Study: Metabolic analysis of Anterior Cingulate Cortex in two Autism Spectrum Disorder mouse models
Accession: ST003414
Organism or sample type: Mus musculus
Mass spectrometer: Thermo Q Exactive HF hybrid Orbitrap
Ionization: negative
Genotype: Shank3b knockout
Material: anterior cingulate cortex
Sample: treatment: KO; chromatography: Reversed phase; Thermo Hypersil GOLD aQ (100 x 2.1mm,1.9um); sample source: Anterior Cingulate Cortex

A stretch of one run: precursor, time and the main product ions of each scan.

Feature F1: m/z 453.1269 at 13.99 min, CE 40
strong (>30%): 180.891 116.929 115.921
medium (5-30%): 453.125 373.168
weak (<5%): 302.297 293.222 268.162 255.986 116.906 100.934 99.926 67.975 59.014

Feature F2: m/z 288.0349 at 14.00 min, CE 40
strong (>30%): 288.036
medium (5-30%): 212.971 142.925 128.890

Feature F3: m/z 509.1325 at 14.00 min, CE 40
strong (>30%): 302.303 116.929
medium (5-30%): 389.818 302.269 243.155 88.968

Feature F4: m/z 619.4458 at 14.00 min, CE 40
strong (>30%): 426.905 297.243 194.955 155.158 139.966

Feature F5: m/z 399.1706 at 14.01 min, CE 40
strong (>30%): 154.948
medium (5-30%): 399.171 172.958
weak (<5%): 383.139 381.160 363.150 154.979

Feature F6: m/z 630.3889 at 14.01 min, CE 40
strong (>30%): 630.386 302.281
medium (5-30%): 393.204 302.315 117.951

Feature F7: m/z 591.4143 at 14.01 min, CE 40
strong (>30%): 536.342 406.726 302.290 269.211 261.206 192.100 72.962

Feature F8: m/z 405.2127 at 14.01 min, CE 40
strong (>30%): 405.214 391.202 323.193 302.314 302.274 245.749 232.249 168.014

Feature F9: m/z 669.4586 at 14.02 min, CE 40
strong (>30%): 669.452 418.760 324.040 258.039
medium (5-30%): 214.203 207.935

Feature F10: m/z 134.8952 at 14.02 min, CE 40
strong (>30%): 134.895
medium (5-30%): 99.926
weak (<5%): 120.977 117.920

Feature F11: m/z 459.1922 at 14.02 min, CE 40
strong (>30%): 154.948
medium (5-30%): 441.131 399.170 345.738 334.109 304.067 302.298 270.921 255.142 214.914 116.929 69.027 57.955

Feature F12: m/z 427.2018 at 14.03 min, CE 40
strong (>30%): 427.201 182.979 168.963
medium (5-30%): 395.174 302.296 154.948

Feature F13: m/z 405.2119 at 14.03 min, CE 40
strong (>30%): 405.209 115.921 53.973
medium (5-30%): 365.119 193.148 102.070

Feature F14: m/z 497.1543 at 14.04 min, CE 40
strong (>30%): 180.891 116.929 115.921
medium (5-30%): 437.137 302.284 243.866 239.908
weak (<5%): 497.151 455.142 417.196 276.330 261.875 259.787 252.985 241.887 101.138 101.005 99.926

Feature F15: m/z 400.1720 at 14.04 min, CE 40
strong (>30%): 155.948 154.948
medium (5-30%): 400.170 382.161 172.958 98.956
weak (<5%): 384.139 183.013 173.958 98.965 96.960 92.017

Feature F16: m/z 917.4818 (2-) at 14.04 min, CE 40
strong (>30%): 917.484 290.088
medium (5-30%): 1545.864 1544.848 982.971 602.463 387.283 303.231 302.287 209.346 202.318 154.053 126.057

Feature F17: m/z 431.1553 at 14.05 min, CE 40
strong (>30%): 431.158 160.936 142.926 116.929
medium (5-30%): 387.148 302.298 101.135

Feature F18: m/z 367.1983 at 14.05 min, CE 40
strong (>30%): 302.288 263.092 245.852 164.099 55.985

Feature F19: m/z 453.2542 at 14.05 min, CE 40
strong (>30%): 59.014
medium (5-30%): 431.281 412.019 393.237 390.926

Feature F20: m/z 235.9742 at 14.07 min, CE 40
strong (>30%): 59.014
medium (5-30%): 191.985
weak (<5%): 235.974 208.951 60.017

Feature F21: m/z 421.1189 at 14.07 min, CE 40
strong (>30%): 421.118
medium (5-30%): 406.096 403.110 302.284 261.945 251.923 237.870 236.863 234.919 233.912 177.904 116.929 115.921 99.926 80.965
weak (<5%): 275.958 236.898 114.951

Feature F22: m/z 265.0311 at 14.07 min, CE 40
strong (>30%): 133.010
medium (5-30%): 265.031 221.024 131.014 108.037 96.960 59.014

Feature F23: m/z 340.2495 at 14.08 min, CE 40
strong (>30%): 340.248 310.240 302.313 302.280 278.248 74.025

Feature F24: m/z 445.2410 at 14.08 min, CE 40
strong (>30%): 445.241
medium (5-30%): 302.278 286.829 257.902 244.862 242.968 232.129 209.012 142.926 72.988 69.002

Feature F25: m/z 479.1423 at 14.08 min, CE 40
strong (>30%): 479.138 435.131 397.228 265.186 116.929 115.921 96.960
medium (5-30%): 363.141 234.987 104.016 61.013

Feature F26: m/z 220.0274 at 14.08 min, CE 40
strong (>30%): 220.027
medium (5-30%): 89.003
weak (<5%): 202.852 143.925 142.926 119.992 118.925 117.929 88.007 87.007

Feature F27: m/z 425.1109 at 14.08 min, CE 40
strong (>30%): 425.111 361.149 99.926
medium (5-30%): 339.165 323.167 218.976 183.013 115.921
weak (<5%): 410.710 286.770 232.993 197.029 125.933 86.908

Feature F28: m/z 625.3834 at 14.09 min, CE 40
strong (>30%): 381.160
medium (5-30%): 625.378 365.131 363.149
weak (<5%): 544.286 538.549 381.104 302.280 250.721 210.957 140.905 117.991 78.923

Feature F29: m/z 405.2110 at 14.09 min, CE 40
strong (>30%): 405.211 323.190 302.309 188.007

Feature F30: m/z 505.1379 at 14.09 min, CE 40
strong (>30%): 505.137
medium (5-30%): 291.934 150.900 147.974 103.970 88.974 83.068 51.925

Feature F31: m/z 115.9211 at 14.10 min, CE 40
strong (>30%): 115.921 99.926
weak (<5%): 100.926

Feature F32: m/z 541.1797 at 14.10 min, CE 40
strong (>30%): 180.891 116.929 115.921
medium (5-30%): 541.175 457.158 439.879 327.823 302.286 301.020 184.194 99.926

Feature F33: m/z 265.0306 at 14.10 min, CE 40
strong (>30%): 265.033 133.009
medium (5-30%): 221.025 201.818 142.925 131.014 96.961 59.014

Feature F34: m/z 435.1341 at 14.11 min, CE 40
strong (>30%): 435.132
medium (5-30%): 351.857 302.290 237.871 201.859 172.966 82.885 81.918

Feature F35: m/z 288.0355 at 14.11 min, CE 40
strong (>30%): 288.036
medium (5-30%): 218.179 150.321 73.073

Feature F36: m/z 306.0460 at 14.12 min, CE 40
strong (>30%): 302.277 288.035 175.021 174.025
medium (5-30%): 306.046 277.027 220.196 214.015 212.028 200.795 131.014 130.018 129.903 65.882

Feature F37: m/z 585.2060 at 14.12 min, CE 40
strong (>30%): 180.891 116.929 115.921
medium (5-30%): 520.160 302.298 225.220

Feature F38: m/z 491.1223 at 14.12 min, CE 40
strong (>30%): 491.125 302.292
medium (5-30%): 483.315 305.803 301.835

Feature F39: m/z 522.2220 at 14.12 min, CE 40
strong (>30%): 504.208 302.278 208.730 173.981 75.163 57.248

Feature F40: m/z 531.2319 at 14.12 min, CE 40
strong (>30%): 302.310 284.909 98.957 96.960 52.937

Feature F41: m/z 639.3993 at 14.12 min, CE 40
strong (>30%): 639.395 395.176 363.150
medium (5-30%): 365.043 302.311 302.277 275.935 254.106

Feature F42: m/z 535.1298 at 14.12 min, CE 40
strong (>30%): 535.128 142.926
medium (5-30%): 301.038 202.990 86.937 80.965

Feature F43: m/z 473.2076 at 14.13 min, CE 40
strong (>30%): 383.163 373.959 302.286 228.931 226.987 208.969 168.964

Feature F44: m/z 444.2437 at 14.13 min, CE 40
strong (>30%): 444.245 302.299
medium (5-30%): 270.871 267.791 262.836 177.905 88.995

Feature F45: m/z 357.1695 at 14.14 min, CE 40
strong (>30%): 302.273 208.657 139.570 139.430 96.801 51.629 50.661

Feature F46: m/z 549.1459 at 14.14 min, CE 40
strong (>30%): 303.183 142.925
medium (5-30%): 343.861 304.184 302.306 65.082

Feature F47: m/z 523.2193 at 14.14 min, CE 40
strong (>30%): 505.207 409.205 360.343 116.929 77.038

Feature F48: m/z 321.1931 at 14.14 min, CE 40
strong (>30%): 304.184 76.970
medium (5-30%): 306.163 288.153 152.968 151.989 150.989 134.994 94.981 77.970 74.991
weak (<5%): 305.179 153.969 149.010 136.974 135.994 95.980 93.001

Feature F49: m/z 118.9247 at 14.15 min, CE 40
strong (>30%): 118.925
weak (<5%): 101.925 99.926

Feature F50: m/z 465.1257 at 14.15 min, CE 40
strong (>30%): 465.126 421.118 116.929
medium (5-30%): 302.307 251.923 234.920 101.141 99.926 59.014

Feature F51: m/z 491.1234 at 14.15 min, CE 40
strong (>30%): 491.121 302.291
medium (5-30%): 277.916 237.121 142.926 88.918

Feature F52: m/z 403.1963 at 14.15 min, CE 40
strong (>30%): 321.193 303.182
medium (5-30%): 403.199 319.788 302.280 255.770 184.778 156.945 110.128 76.970

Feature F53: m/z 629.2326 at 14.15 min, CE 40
strong (>30%): 180.892 116.929 115.921
medium (5-30%): 546.583 441.339 80.964 73.983 51.970

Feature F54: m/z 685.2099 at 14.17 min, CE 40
strong (>30%): 625.189 78.959
medium (5-30%): 625.374 538.152 423.114 381.160 363.151 314.957 245.936 187.893 169.919 155.903 152.997 150.981 139.909 96.970
weak (<5%): 365.131 173.857

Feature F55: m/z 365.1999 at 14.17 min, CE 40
strong (>30%): 120.977
medium (5-30%): 365.201 302.284 171.866 138.988 118.010 115.095 84.014

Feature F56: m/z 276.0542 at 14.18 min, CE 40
strong (>30%): 276.056 232.047 145.029 144.033 131.014 130.018
medium (5-30%): 273.784 244.025 114.837 82.083

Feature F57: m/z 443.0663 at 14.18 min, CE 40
strong (>30%): 443.063 261.834 260.827 199.852 177.903 116.929
medium (5-30%): 393.788 302.302 302.268 192.996 140.944 109.014 81.113 76.074 53.065

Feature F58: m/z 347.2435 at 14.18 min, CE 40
strong (>30%): 328.883 302.312 302.273 270.902 59.014

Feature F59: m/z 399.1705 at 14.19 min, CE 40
strong (>30%): 154.948
medium (5-30%): 399.171 172.959
weak (<5%): 383.137 381.161 365.129 363.149 154.980

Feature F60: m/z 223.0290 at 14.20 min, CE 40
strong (>30%): 223.029
medium (5-30%): 206.999 149.010 93.002 74.991
weak (<5%): 179.820 177.904 99.926 98.971

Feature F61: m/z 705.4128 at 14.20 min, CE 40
strong (>30%): 705.412 302.294 96.960
medium (5-30%): 675.615 609.496 225.103 100.092 85.903 79.957 66.076 65.950

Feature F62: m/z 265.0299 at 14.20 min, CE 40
strong (>30%): 133.010
medium (5-30%): 265.033 221.024 142.925 133.019 131.015 115.974 96.960 73.029 59.014

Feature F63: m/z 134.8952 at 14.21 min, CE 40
strong (>30%): 134.895
medium (5-30%): 99.926
weak (<5%): 120.977 117.919

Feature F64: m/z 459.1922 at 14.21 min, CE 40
strong (>30%): 399.172 214.916 154.948
medium (5-30%): 441.124 423.114

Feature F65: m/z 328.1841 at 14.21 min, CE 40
strong (>30%): 328.185
medium (5-30%): 186.012 185.007
weak (<5%): 302.292

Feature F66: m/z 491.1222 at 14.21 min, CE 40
strong (>30%): 491.124 302.271
medium (5-30%): 321.925 302.311 277.918 232.888 230.822 172.959 142.926 71.058 57.004

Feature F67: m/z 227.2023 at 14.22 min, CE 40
strong (>30%): 227.202
weak (<5%): 56.800

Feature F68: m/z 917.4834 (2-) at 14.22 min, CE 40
strong (>30%): 917.481
medium (5-30%): 1545.885 1544.876 290.089 142.051
weak (<5%): 888.645 633.994 482.152 467.730 325.185 204.358 179.752 170.048 152.995 138.057 126.056

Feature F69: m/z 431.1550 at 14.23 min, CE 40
strong (>30%): 431.157 160.936 142.926 116.929
medium (5-30%): 387.148 302.307 236.788 57.020

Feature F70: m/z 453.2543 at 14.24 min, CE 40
strong (>30%): 59.014
medium (5-30%): 384.066 302.307 302.275 293.196 150.851 118.843 91.000 73.076 72.968 58.012

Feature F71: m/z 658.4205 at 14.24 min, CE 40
strong (>30%): 658.423
medium (5-30%): 544.419 509.262 302.276 212.953 164.072 78.959

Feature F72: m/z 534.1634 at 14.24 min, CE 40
strong (>30%): 142.925 116.929 115.921
medium (5-30%): 530.127 506.462 306.253 164.896 141.929 99.926

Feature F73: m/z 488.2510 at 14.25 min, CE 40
strong (>30%): 488.250 444.240 302.295 131.015 130.018
medium (5-30%): 327.195 291.757 197.976 119.982 71.924 62.979

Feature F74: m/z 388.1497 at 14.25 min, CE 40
strong (>30%): 388.150 344.141 117.930 116.929
medium (5-30%): 144.034 121.119
